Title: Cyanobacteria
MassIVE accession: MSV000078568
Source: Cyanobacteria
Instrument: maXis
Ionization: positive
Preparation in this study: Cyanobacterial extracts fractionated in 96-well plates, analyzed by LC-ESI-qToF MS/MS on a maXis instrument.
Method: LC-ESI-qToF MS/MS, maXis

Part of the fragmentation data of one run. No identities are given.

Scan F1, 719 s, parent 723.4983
mass/charge   Intensity
   311.2581       1.000
   312.2600       0.132
   473.3235       0.135
   547.4695       0.135
   548.4785       0.196
   685.4352       0.265
   720.8008       0.153
   721.4579       0.149
   721.5656       0.151
   723.4994       0.738

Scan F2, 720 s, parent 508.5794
mass/charge   Intensity
   242.2887       0.078
   254.2837       0.066
   256.2560       0.070
   274.8005       0.069
   312.3203       0.072
   386.8962       0.067
   439.1383       0.056
   462.0267       0.061
   505.4099       0.062
   508.5791       1.000

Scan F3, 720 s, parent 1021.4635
mass/charge   Intensity
   160.0903       0.086
   495.2931       0.098
   535.2874       0.129
   749.5154       1.000
   750.5179       0.274
   751.5243       0.120
   771.4993       0.129
   772.5099       0.110
   975.4589       0.108
  1019.6631       0.098

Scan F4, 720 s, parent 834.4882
mass/charge   Intensity
   226.9508       0.168
   226.9859       0.168
   299.1954       0.158
   329.0334       0.191
   581.2366       0.741
   582.2476       0.234
   583.2508       1.000
   584.2560       0.412
   605.2769       0.259
   750.5161       0.156

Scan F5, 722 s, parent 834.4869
mass/charge   Intensity
   270.9867       0.499
   299.1962       0.214
   310.2205       0.183
   581.2360       0.890
   582.2369       0.656
   583.2516       1.000
   584.2596       0.694
   614.4796       0.246
   749.5211       0.284
   750.5090       0.262

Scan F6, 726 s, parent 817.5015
mass/charge   Intensity
   351.2467       0.056
   495.2921       0.163
   589.4830       0.113
   590.4749       0.060
   591.4877       0.066
   749.5172       1.000
   750.5171       0.489
   751.5232       0.101
   815.4944       0.228
   817.5005       0.084

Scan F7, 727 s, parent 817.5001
mass/charge   Intensity
   495.2943       0.174
   589.4799       0.126
   749.5165       1.000
   750.5214       0.584
   751.5202       0.147
   771.5067       0.074
   772.5037       0.050
   813.4589       0.057
   815.4957       0.438
   817.4995       0.185

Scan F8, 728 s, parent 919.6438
mass/charge   Intensity
   294.1882       0.431
   333.0944       0.398
   384.3596       0.496
   495.5664       0.431
   568.7067       0.471
   749.5175       1.000
   750.5170       0.439
   789.9911       0.675
   851.4717       0.504
   919.6396       0.512

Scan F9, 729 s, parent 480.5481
mass/charge   Intensity
   194.1386       0.052
   226.9498       0.052
   242.2827       0.048
   311.3294       0.046
   326.8689       0.045
   336.1566       0.053
   370.3260       0.046
   399.1280       0.046
   440.9674       0.049
   480.5502       1.000

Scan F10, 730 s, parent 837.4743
mass/charge   Intensity
   270.9861       0.036
   566.8848       0.017
   581.2357       0.080
   582.2425       0.019
   583.2490       0.109
   584.2542       0.055
   585.2562       0.016
   775.5363       0.014
   835.5431       0.016
   837.4757       1.000

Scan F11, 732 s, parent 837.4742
mass/charge   Intensity
   270.9808       0.017
   299.1972       0.014
   329.0276       0.018
   581.2332       0.081
   582.2397       0.028
   583.2503       0.121
   584.2516       0.045
   585.2580       0.016
   835.4587       0.013
   837.4761       1.000

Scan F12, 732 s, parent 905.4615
mass/charge   Intensity
   226.9526       0.060
   583.2515       0.158
   584.2520       0.056
   623.3709       0.059
   749.5267       0.064
   837.4752       1.000
   838.4754       0.361
   839.4888       0.261
   840.4923       0.105
   905.4609       0.516

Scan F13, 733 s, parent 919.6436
mass/charge   Intensity
   226.9570       0.258
   255.1634       0.286
   260.1440       0.247
   583.2556       0.368
   696.4374       0.247
   749.5266       0.439
   837.4786       0.242
   858.5752       0.269
   917.6609       0.258
   919.6423       1.000

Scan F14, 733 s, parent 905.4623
mass/charge   Intensity
   581.2397       0.226
   583.2540       0.398
   584.2550       0.155
   623.3848       0.159
   837.4739       1.000
   838.4821       0.498
   839.4862       0.427
   840.5003       0.084
   903.6405       0.096
   905.4645       0.764

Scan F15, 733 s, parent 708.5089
mass/charge   Intensity
   383.1331       0.152
   439.2032       0.330
   495.2642       1.000
   496.2718       0.408
   551.3265       0.886
   552.3436       0.240
   607.3857       0.144
   663.4550       0.840
   664.4583       0.492
   708.5126       0.824

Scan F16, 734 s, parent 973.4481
mass/charge   Intensity
   226.9496       0.161
   310.1316       0.181
   345.0290       0.172
   581.2371       0.150
   583.2499       0.249
   837.4764       1.000
   838.4747       0.384
   839.4824       0.382
   905.4702       0.177
   973.4527       0.490

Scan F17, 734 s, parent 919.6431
mass/charge   Intensity
   153.0750       0.194
   255.1861       0.224
   261.1284       0.269
   263.1273       0.396
   677.9765       0.284
   685.4258       0.336
   686.4399       0.265
   744.4865       0.198
   789.9798       0.254
   919.6461       1.000

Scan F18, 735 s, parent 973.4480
mass/charge   Intensity
   306.1726       0.112
   309.1346       0.201
   345.0327       0.108
   583.2462       0.128
   837.4789       1.000
   838.4796       0.441
   839.4805       0.261
   840.4948       0.138
   905.4672       0.123
   973.4518       0.250

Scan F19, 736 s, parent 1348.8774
mass/charge   Intensity
   685.4360       1.000
   686.4373       0.432
   687.4411       0.115
   688.4388       0.047
  1348.8821       0.112

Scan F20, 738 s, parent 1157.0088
mass/charge   Intensity
   226.9510       0.092
   494.5663       1.000
   495.5698       0.281
   496.5728       0.103
   497.5644       0.063
  1154.7933       0.044

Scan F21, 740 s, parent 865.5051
mass/charge   Intensity
   153.1683       0.115
   583.2529       0.138
   837.4751       0.108
   861.4684       0.150
   861.6092       0.111
   862.5593       0.125
   862.6201       0.178
   863.4918       0.223
   863.6193       0.148
   865.5054       1.000

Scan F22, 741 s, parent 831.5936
mass/charge   Intensity
   579.2728       0.222
   581.1281       0.213
   581.2431       0.444
   583.2502       1.000
   603.4963       0.236
   763.5271       0.413
   797.5319       0.222
   829.4725       0.222
   829.6711       0.227
   831.5961       0.884

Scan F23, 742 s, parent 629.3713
mass/charge   Intensity
   136.0784       0.064
   226.9603       0.069
   362.9243       0.096
   375.3135       0.065
   591.3638       0.066
   626.3121       0.069
   626.3940       0.099
   626.4297       0.095
   626.6473       0.078
   629.3724       1.000

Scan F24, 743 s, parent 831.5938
mass/charge   Intensity
   277.2605       0.158
   312.2601       0.171
   537.2203       0.155
   559.2411       0.222
   581.2362       0.399
   583.2556       0.430
   605.2678       0.161
   827.6383       0.190
   829.5280       0.275
   831.5983       1.000

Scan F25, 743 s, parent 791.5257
mass/charge   Intensity
   130.1571       0.164
   227.9553       0.096
   313.2737       0.096
   329.2836       0.096
   537.2969       0.370
   539.3025       0.129
   539.4507       0.092
   789.4730       0.097
   789.5598       0.166
   791.5266       1.000

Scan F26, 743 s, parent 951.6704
mass/charge   Intensity
   226.9552       0.116
   263.0476       0.090
   694.5005       0.081
   749.5117       0.159
   750.5099       0.094
   751.5069       0.079
   771.4987       0.120
   907.4498       0.098
   908.5203       0.079
   951.6693       1.000

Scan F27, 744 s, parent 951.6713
mass/charge   Intensity
   288.3040       0.107
   291.1557       0.188
   292.9808       0.090
   495.2741       0.113
   497.2868       0.094
   535.2709       0.094
   685.4261       0.104
   749.5125       0.272
   750.5239       0.219
   951.6742       1.000

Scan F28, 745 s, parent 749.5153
mass/charge   Intensity
   243.0807       0.018
   311.2608       0.024
   494.5623       0.019
   495.2934       0.202
   496.2985       0.034
   709.3752       0.027
   711.3740       0.031
   746.8454       0.024
   747.8550       0.019
   749.5184       1.000

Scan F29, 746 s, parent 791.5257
mass/charge   Intensity
   130.1580       0.025
   226.9531       0.020
   311.2576       0.029
   515.3259       0.031
   537.3032       0.135
   538.3079       0.080
   539.2946       0.025
   540.2936       0.019
   788.5826       0.022
   791.5278       1.000

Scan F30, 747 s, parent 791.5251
mass/charge   Intensity
   130.1597       0.162
   226.9510       0.047
   537.2999       0.207
   538.2990       0.047
   539.2981       0.067
   583.2571       0.035
   757.0162       0.056
   788.5703       0.049
   789.4792       0.049
   791.5262       1.000

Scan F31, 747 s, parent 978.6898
mass/charge   Intensity
   494.5630       0.283
   495.5694       0.175
   838.4761       0.258
   839.4939       0.332
   840.4905       0.150
   907.5040       0.254
   929.4600       0.163
   974.4673       0.171
   976.4601       0.210
   978.6902       1.000

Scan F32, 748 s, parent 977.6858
mass/charge   Intensity
   226.9492       0.102
   494.5659       0.235
   837.4750       0.149
   838.4777       0.164
   839.4883       0.231
   840.4995       0.116
   973.4529       0.093
   974.4573       0.107
   975.4655       0.138
   977.6880       1.000
